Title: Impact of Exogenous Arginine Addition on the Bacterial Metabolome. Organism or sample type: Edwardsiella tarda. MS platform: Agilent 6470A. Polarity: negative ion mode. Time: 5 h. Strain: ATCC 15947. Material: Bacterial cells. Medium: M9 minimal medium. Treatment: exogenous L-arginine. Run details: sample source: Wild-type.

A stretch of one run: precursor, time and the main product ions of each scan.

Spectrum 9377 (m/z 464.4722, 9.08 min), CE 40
267.233 : 100%
268.236 : 5%
78.958 : 5%

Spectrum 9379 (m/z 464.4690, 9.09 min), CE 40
267.234 : 100%
268.236 : 7%
78.958 : 4%

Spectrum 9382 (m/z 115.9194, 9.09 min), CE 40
115.920 : 100%
99.925 : 30%
100.925 : 2%

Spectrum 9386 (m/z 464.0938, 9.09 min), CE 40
267.233 : 100%
78.958 : 5%

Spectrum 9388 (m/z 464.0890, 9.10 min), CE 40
267.234 : 100%
78.958 : 4%

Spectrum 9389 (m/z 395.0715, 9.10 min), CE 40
227.201 : 100%
78.958 : 11%
167.010 : 10%
110.984 : 8%

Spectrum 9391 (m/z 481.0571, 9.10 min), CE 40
253.217 : 100%
152.995 : 29%
78.958 : 16%
227.032 : 3%
254.221 : 3%

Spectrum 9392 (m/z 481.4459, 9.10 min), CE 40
253.217 : 100%
152.995 : 27%
78.958 : 13%
254.221 : 6%
227.032 : 4%

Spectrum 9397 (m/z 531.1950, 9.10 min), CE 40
267.233 : 100%
227.201 : 99%
395.220 : 55%
464.277 : 41%
463.206 : 30%
78.958 : 17%
167.010 : 15%
218.081 : 12%
110.984 : 10%
112.984 : 7%
331.154 : 5%
218.047 : 4%
227.175 : 4%
152.995 : 3%

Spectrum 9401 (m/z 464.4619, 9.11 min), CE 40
267.233 : 100%
78.958 : 4%
268.236 : 4%
217.793 : 3%

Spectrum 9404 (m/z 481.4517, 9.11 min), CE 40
253.217 : 100%
152.995 : 27%
78.958 : 15%
227.032 : 5%
254.220 : 4%

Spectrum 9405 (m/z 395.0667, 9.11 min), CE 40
227.201 : 100%
167.010 : 9%
78.958 : 9%
110.984 : 7%

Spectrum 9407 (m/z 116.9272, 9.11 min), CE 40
116.928 : 100%
99.925 : 19%
100.925 : 3%

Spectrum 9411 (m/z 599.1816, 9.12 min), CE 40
227.201 : 100%
395.219 : 47%
267.233 : 34%
463.207 : 33%
112.984 : 19%
167.011 : 13%
217.787 : 13%
78.958 : 10%
217.748 : 9%
110.984 : 7%
464.279 : 7%
228.206 : 5%
227.175 : 5%
165.177 : 3%

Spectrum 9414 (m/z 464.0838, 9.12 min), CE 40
267.233 : 100%
78.958 : 5%

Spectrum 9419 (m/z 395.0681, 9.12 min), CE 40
227.202 : 100%
167.011 : 9%
78.958 : 8%
110.984 : 6%

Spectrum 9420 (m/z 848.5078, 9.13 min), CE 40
255.233 : 100%
452.278 : 50%
227.201 : 29%
395.220 : 19%
78.958 : 7%
221.136 : 4%

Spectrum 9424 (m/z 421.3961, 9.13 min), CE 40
253.218 : 100%
254.220 : 5%

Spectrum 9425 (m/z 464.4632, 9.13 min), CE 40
267.233 : 100%
78.958 : 6%
268.236 : 5%

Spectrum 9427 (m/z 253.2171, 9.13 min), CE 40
253.217 : 100%
253.155 : 1%
253.296 : 1%
253.282 : 1%
253.167 : 1%
253.267 : 1%

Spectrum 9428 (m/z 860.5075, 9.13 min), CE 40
267.233 : 100%
464.278 : 73%
152.995 : 47%
78.958 : 37%
227.202 : 27%
407.221 : 27%
255.233 : 25%
395.221 : 22%
452.277 : 13%
218.860 : 6%
112.984 : 5%
218.840 : 5%
218.880 : 5%
167.011 : 4%

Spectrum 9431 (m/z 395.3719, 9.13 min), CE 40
227.202 : 100%
167.011 : 10%
78.958 : 9%
110.984 : 7%

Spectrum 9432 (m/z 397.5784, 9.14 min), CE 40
229.207 : 100%
227.201 : 73%
228.205 : 54%
78.958 : 17%
110.984 : 11%
167.011 : 9%
169.015 : 6%
219.135 : 5%
168.014 : 4%
230.210 : 4%
112.988 : 4%
80.962 : 3%

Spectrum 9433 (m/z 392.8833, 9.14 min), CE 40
225.186 : 100%
217.863 : 73%
174.031 : 44%
325.184 : 34%
175.035 : 31%
217.836 : 22%
78.958 : 12%
173.022 : 9%
269.107 : 9%
158.036 : 9%
339.210 : 8%
352.991 : 7%
167.010 : 7%
110.984 : 7%

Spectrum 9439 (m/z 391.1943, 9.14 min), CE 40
391.195 : 100%
174.031 : 79%
219.126 : 9%
173.023 : 9%
218.856 : 8%
158.036 : 8%
218.876 : 6%
218.836 : 5%
219.163 : 5%
161.023 : 4%
221.999 : 4%
266.986 : 3%
53.032 : 3%
287.059 : 3%

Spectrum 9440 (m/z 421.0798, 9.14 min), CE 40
253.217 : 100%
78.958 : 3%

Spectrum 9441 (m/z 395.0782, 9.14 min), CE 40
227.201 : 100%
167.011 : 10%
78.958 : 9%
110.984 : 8%

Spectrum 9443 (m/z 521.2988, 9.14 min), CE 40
256.236 : 100%
267.233 : 92%
453.282 : 63%
255.233 : 46%
112.984 : 37%
78.958 : 34%
464.278 : 32%
521.300 : 26%
217.818 : 16%
248.960 : 14%
196.895 : 13%
152.995 : 13%
196.037 : 9%
193.907 : 8%

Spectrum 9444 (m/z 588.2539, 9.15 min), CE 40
255.233 : 100%
452.278 : 49%
112.984 : 26%
520.265 : 17%
218.174 : 15%
218.147 : 11%
248.960 : 10%
78.958 : 9%
196.037 : 5%
255.264 : 5%
140.010 : 4%
152.995 : 4%
316.947 : 3%

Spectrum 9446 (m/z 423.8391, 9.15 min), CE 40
255.224 : 100%
253.217 : 60%
254.221 : 50%
227.201 : 12%
256.226 : 5%
78.958 : 5%
110.984 : 4%

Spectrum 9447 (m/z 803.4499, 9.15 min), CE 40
152.995 : 100%
78.958 : 68%
407.220 : 61%
227.201 : 16%
395.221 : 14%
112.985 : 9%
224.856 : 8%
267.239 : 6%
224.880 : 5%
90.862 : 5%

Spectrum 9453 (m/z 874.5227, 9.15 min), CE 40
255.233 : 100%
452.278 : 60%
253.217 : 49%
421.236 : 26%
78.958 : 6%

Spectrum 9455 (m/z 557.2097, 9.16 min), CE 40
253.217 : 100%
421.236 : 45%
489.221 : 25%
78.958 : 8%
167.010 : 6%
110.984 : 4%
185.021 : 3%
112.985 : 3%

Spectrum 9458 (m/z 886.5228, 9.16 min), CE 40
267.233 : 100%
464.278 : 82%
253.217 : 55%
421.236 : 26%
78.958 : 14%
196.037 : 7%
140.010 : 4%

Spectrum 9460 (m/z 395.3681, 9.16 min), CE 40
227.201 : 100%
167.010 : 9%
78.958 : 9%
110.984 : 7%
228.204 : 4%

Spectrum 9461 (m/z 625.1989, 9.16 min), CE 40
253.217 : 100%
267.233 : 59%
421.235 : 45%
489.223 : 28%
464.279 : 19%
112.984 : 17%
78.958 : 15%
152.995 : 9%
196.038 : 6%
254.220 : 5%
140.011 : 3%
253.186 : 3%

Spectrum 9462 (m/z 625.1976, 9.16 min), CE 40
253.217 : 100%
267.233 : 56%
421.236 : 45%
489.222 : 27%
464.278 : 21%
78.958 : 16%
112.984 : 16%
152.995 : 9%
196.038 : 9%
219.098 : 8%
219.121 : 8%
254.221 : 4%
110.984 : 4%

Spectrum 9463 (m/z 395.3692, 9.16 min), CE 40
227.202 : 100%
167.011 : 10%
78.958 : 9%
110.984 : 7%
228.205 : 4%

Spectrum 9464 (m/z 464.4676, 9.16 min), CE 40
267.233 : 100%
78.958 : 12%
196.037 : 8%
268.236 : 6%
140.011 : 4%

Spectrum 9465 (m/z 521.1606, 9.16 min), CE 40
267.233 : 100%
256.236 : 52%
464.277 : 36%
78.958 : 35%
521.162 : 35%
453.282 : 29%
255.233 : 28%
112.984 : 26%
196.894 : 17%
217.779 : 15%
196.037 : 11%
178.883 : 10%
193.907 : 10%
248.960 : 10%

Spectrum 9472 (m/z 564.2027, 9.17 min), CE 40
78.958 : 100%
564.204 : 70%
152.995 : 67%
267.233 : 41%
196.894 : 32%
217.922 : 24%
179.891 : 16%
178.883 : 16%
115.919 : 14%
141.959 : 13%
99.924 : 11%
421.236 : 9%
253.216 : 8%
114.948 : 8%

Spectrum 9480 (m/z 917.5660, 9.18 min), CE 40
255.233 : 100%
267.233 : 86%
464.277 : 74%
452.277 : 64%
78.958 : 16%
196.036 : 9%
140.010 : 4%
267.265 : 4%
465.283 : 4%
256.236 : 4%
268.235 : 4%
224.852 : 3%

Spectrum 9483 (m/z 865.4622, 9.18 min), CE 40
253.217 : 100%
421.236 : 43%
865.464 : 6%
78.958 : 4%
254.220 : 3%

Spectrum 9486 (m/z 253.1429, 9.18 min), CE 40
218.837 : 100%

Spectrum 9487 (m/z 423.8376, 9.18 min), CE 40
255.223 : 100%
253.217 : 58%
254.220 : 49%
227.201 : 7%
78.958 : 6%
256.227 : 6%
110.984 : 4%

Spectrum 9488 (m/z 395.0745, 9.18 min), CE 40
227.201 : 100%
167.010 : 9%
78.958 : 8%
110.984 : 6%

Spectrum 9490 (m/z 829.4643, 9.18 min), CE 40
152.995 : 100%
407.221 : 72%
78.958 : 62%
253.217 : 36%
421.236 : 16%
112.984 : 5%
616.392 : 5%
602.447 : 4%

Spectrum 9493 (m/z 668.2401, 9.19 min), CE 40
267.233 : 100%
464.278 : 55%
217.855 : 37%
532.265 : 20%
196.038 : 15%
112.984 : 15%
78.958 : 11%
140.011 : 6%
267.265 : 5%
465.284 : 4%

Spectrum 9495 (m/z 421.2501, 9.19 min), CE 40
253.217 : 100%
254.220 : 4%

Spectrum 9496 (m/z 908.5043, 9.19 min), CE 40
267.233 : 100%
253.217 : 75%
464.278 : 73%
421.235 : 30%
78.958 : 21%
908.507 : 12%
196.037 : 9%
140.011 : 5%
268.235 : 4%

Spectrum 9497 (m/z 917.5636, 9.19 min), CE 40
255.233 : 100%
267.233 : 84%
464.277 : 67%
452.279 : 66%
78.958 : 18%
196.037 : 8%
465.283 : 7%
140.011 : 6%
255.263 : 5%
152.995 : 5%
464.344 : 5%
581.995 : 3%

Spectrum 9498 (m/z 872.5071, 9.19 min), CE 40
152.995 : 100%
407.220 : 76%
78.958 : 68%
267.232 : 54%
464.277 : 42%
253.217 : 15%
112.985 : 10%
450.264 : 7%
857.633 : 5%
532.268 : 5%
96.968 : 4%
650.979 : 4%
464.343 : 4%
555.995 : 4%

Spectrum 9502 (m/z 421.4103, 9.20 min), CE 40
253.217 : 100%
254.220 : 5%
185.021 : 3%

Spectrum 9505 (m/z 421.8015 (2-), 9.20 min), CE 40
253.217 : 100%
254.220 : 11%

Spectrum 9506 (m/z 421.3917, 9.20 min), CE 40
253.217 : 100%
254.220 : 8%

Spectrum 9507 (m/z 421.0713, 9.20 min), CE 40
253.217 : 100%

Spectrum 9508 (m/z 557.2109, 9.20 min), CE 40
253.217 : 100%
421.236 : 47%
489.224 : 24%
78.958 : 7%
167.010 : 6%
112.984 : 5%
110.984 : 4%
392.920 : 4%
442.245 : 3%

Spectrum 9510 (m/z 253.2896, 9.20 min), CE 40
217.987 : 100%

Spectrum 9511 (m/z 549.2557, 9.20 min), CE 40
267.233 : 100%
61.987 : 45%
549.258 : 35%
464.279 : 32%
78.958 : 21%
481.257 : 11%
196.038 : 9%
152.995 : 7%
253.217 : 6%
267.265 : 6%
268.237 : 5%
438.493 : 4%
194.883 : 4%
280.834 : 4%

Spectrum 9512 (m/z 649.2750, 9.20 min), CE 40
78.958 : 100%
152.995 : 76%
218.204 : 56%
649.277 : 40%
171.005 : 38%
218.177 : 16%
421.236 : 14%
449.531 : 7%
299.035 : 7%
96.058 : 6%

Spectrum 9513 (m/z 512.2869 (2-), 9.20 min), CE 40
267.233 : 100%
512.290 : 39%
152.995 : 34%
218.175 : 22%
78.958 : 13%
218.212 : 10%
757.347 : 9%
224.852 : 8%
224.874 : 7%
268.237 : 6%
218.313 : 6%
194.444 : 6%
256.479 : 6%
177.080 : 5%

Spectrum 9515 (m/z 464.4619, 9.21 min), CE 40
267.233 : 100%
78.958 : 13%
196.037 : 9%
268.236 : 5%
140.011 : 4%

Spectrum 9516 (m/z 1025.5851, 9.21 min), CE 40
152.995 : 100%
78.958 : 76%
267.233 : 56%
1025.585 : 35%
560.299 : 32%
218.867 : 10%
96.968 : 7%
218.846 : 7%
218.887 : 6%
421.237 : 5%
268.237 : 4%
603.344 : 4%
218.915 : 4%

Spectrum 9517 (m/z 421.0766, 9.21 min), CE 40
253.217 : 100%

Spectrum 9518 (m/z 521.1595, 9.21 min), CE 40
521.161 : 100%
78.958 : 55%
196.894 : 49%
267.233 : 40%
193.907 : 31%
178.883 : 28%
179.891 : 20%
112.984 : 18%
464.277 : 15%
99.925 : 13%
194.915 : 12%
116.927 : 11%
180.899 : 11%
110.984 : 10%

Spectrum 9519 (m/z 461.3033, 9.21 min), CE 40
194.082 : 100%
96.968 : 75%
267.234 : 66%

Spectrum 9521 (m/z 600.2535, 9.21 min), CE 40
267.233 : 100%
464.278 : 61%
78.958 : 16%
532.262 : 15%
218.890 : 14%
196.037 : 13%
140.010 : 5%
268.235 : 4%
112.984 : 4%
152.996 : 3%

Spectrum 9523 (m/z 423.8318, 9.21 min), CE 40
255.223 : 100%
253.217 : 59%
254.220 : 50%
256.226 : 6%
227.201 : 5%
78.958 : 5%
110.984 : 3%

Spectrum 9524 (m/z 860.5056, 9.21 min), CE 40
267.233 : 100%
464.278 : 91%
227.201 : 39%
395.220 : 25%
78.958 : 17%
196.037 : 6%
140.011 : 4%
152.995 : 4%
633.938 : 4%
465.280 : 4%
224.857 : 4%

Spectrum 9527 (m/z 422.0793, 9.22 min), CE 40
253.217 : 100%
254.221 : 55%
185.021 : 3%
110.984 : 3%

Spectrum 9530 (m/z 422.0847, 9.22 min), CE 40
253.218 : 100%
254.221 : 40%
78.958 : 4%
185.021 : 3%
110.984 : 3%

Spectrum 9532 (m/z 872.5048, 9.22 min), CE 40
152.995 : 100%
78.958 : 67%
407.221 : 56%
267.233 : 46%
218.142 : 44%
464.278 : 41%
112.984 : 10%
196.038 : 6%
253.217 : 5%
96.968 : 5%
325.395 : 5%
140.010 : 4%
137.024 : 4%
273.708 : 4%

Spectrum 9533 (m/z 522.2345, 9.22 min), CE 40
78.958 : 100%
267.233 : 83%
152.995 : 57%
196.894 : 55%
464.277 : 32%
218.124 : 27%
193.907 : 26%
178.883 : 26%
197.894 : 24%
522.239 : 18%
218.151 : 18%
194.909 : 17%
421.235 : 16%
179.888 : 16%

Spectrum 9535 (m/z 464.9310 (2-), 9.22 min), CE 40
267.233 : 100%
268.236 : 13%
196.037 : 9%
78.958 : 9%
140.011 : 4%

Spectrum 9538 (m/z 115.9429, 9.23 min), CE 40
99.925 : 100%
115.944 : 5%
100.924 : 4%

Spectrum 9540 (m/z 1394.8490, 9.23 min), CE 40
464.278 : 100%
267.233 : 100%
196.037 : 8%
465.279 : 4%
140.011 : 4%
268.236 : 3%

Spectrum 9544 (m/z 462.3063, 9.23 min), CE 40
267.233 : 100%
194.080 : 70%
218.751 : 50%
96.968 : 39%
78.958 : 36%
301.116 : 16%
60.887 : 14%
65.964 : 13%
62.026 : 12%

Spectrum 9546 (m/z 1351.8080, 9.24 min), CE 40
464.277 : 100%
267.233 : 92%
253.217 : 18%
421.238 : 14%
196.038 : 10%
465.281 : 5%
267.265 : 5%
464.354 : 4%
696.682 : 3%
772.602 : 3%

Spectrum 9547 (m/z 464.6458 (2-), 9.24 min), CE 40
267.233 : 100%
78.958 : 10%
196.037 : 9%
268.236 : 6%
140.011 : 4%

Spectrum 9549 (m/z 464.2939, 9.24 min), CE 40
267.233 : 100%
78.958 : 14%
196.037 : 9%
140.011 : 5%

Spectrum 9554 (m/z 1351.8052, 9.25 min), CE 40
267.233 : 100%
464.277 : 97%
253.218 : 19%
421.235 : 15%
196.037 : 8%
1267.167 : 4%
465.287 : 4%
268.238 : 4%
480.855 : 4%
162.116 : 3%

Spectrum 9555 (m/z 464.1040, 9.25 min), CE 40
267.233 : 100%
78.958 : 13%
196.037 : 9%
140.011 : 4%

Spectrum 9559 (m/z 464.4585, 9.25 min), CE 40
267.233 : 100%
78.958 : 13%
196.037 : 9%
140.011 : 4%

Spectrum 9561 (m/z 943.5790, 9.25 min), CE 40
267.233 : 100%
464.277 : 49%
478.293 : 35%
78.958 : 17%
196.037 : 5%
210.053 : 4%
268.236 : 4%
140.010 : 3%

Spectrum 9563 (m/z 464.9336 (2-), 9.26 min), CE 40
267.233 : 100%
268.236 : 12%
196.037 : 10%
78.958 : 8%
140.011 : 4%

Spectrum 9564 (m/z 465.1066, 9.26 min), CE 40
267.234 : 100%
268.236 : 19%
78.958 : 15%
196.037 : 10%
140.011 : 5%

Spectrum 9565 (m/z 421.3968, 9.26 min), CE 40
253.217 : 100%
254.221 : 4%

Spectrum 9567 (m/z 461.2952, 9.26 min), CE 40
267.234 : 100%
194.081 : 69%
96.968 : 65%
224.860 : 65%
224.838 : 59%
78.958 : 56%
142.061 : 47%
112.079 : 43%
124.007 : 41%

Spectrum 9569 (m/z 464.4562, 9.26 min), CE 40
267.233 : 100%
78.958 : 12%
196.037 : 9%
268.236 : 9%
140.011 : 4%

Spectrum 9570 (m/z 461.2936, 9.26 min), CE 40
267.233 : 100%
96.969 : 82%
194.081 : 73%
78.958 : 43%
350.374 : 39%
196.849 : 37%
376.254 : 36%
336.341 : 36%

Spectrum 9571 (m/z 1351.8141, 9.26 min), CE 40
464.277 : 100%
267.233 : 91%
253.216 : 25%
421.234 : 18%
196.037 : 10%
268.236 : 5%
140.010 : 4%
396.016 : 4%
